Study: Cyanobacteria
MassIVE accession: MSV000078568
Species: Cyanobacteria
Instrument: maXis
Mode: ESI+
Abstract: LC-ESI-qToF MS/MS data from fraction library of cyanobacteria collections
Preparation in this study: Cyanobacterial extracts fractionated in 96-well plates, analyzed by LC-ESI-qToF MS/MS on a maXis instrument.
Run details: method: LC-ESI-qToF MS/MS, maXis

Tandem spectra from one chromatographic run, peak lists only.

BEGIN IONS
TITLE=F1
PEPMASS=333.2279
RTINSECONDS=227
137.093 558
152.155 569
159.076 580
161.132 569
171.114 558
177.164 558
207.135 569
212.203 537
269.123 677
291.226 558
299.216 601
308.170 548
330.988 569
331.184 999
END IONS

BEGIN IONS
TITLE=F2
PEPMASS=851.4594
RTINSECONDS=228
225.096 68
225.162 67
362.174 61
409.218 68
413.152 76
437.192 999
438.194 209
537.138 71
712.986 63
754.232 61
755.175 64
757.202 101
807.997 209
849.225 67
END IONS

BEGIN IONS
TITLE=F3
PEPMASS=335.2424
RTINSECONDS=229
71.900 68
107.046 76
123.082 72
125.100 68
154.120 69
162.064 67
162.104 63
177.167 65
185.135 72
191.153 67
233.111 85
299.199 116
315.195 64
333.204 999
END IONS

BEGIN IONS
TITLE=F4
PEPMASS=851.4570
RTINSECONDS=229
298.095 43
307.060 40
437.192 999
437.251 66
437.429 39
438.193 260
439.200 142
755.205 46
756.213 53
758.203 49
801.171 41
807.996 50
847.312 38
848.308 42
END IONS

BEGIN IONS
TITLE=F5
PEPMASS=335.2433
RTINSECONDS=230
175.116 99
181.983 91
183.142 96
189.129 92
214.124 102
255.168 166
273.189 97
274.141 94
287.233 121
313.140 91
316.203 101
317.215 153
333.202 999
333.279 108
END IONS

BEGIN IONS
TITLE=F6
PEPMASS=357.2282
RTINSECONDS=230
142.131 613
162.122 452
175.149 452
189.123 471
221.125 462
254.883 434
257.109 434
259.125 518
275.198 999
305.177 443
321.106 509
355.186 537
355.253 603
355.326 773
END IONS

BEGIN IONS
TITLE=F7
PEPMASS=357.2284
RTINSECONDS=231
138.106 725
151.109 773
169.099 547
178.098 547
187.114 928
206.983 595
229.109 666
247.212 619
249.187 571
259.136 619
277.144 999
291.083 619
351.112 559
355.277 773
END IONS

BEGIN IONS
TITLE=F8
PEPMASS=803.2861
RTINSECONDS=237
208.044 625
285.095 694
311.182 708
346.094 805
347.146 902
415.106 902
466.145 708
481.029 708
488.192 861
499.740 805
672.194 708
698.349 680
726.311 652
767.252 999
END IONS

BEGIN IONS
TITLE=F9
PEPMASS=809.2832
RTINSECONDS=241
300.114 74
394.198 56
415.110 75
449.120 59
481.064 68
763.997 55
767.243 56
769.230 110
770.251 58
771.241 82
779.120 60
805.225 999
806.230 910
807.221 878
END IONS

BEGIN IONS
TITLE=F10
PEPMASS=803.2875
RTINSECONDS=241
344.147 684
345.159 882
377.138 612
381.134 792
413.105 945
414.100 648
447.092 999
487.285 963
488.288 585
703.306 693
739.277 729
767.245 648
768.254 783
769.253 774
END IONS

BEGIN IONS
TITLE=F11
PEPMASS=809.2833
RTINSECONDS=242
227.104 57
244.065 51
349.149 51
377.133 64
403.166 65
493.076 53
673.278 53
725.250 57
769.236 83
771.245 94
787.217 81
805.224 927
806.224 844
807.221 999
END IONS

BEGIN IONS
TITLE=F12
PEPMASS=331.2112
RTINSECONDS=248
107.964 274
111.119 292
121.062 311
135.013 347
161.135 341
165.067 329
177.127 274
201.133 311
241.201 280
261.072 292
284.292 280
289.183 305
329.180 378
329.244 999
END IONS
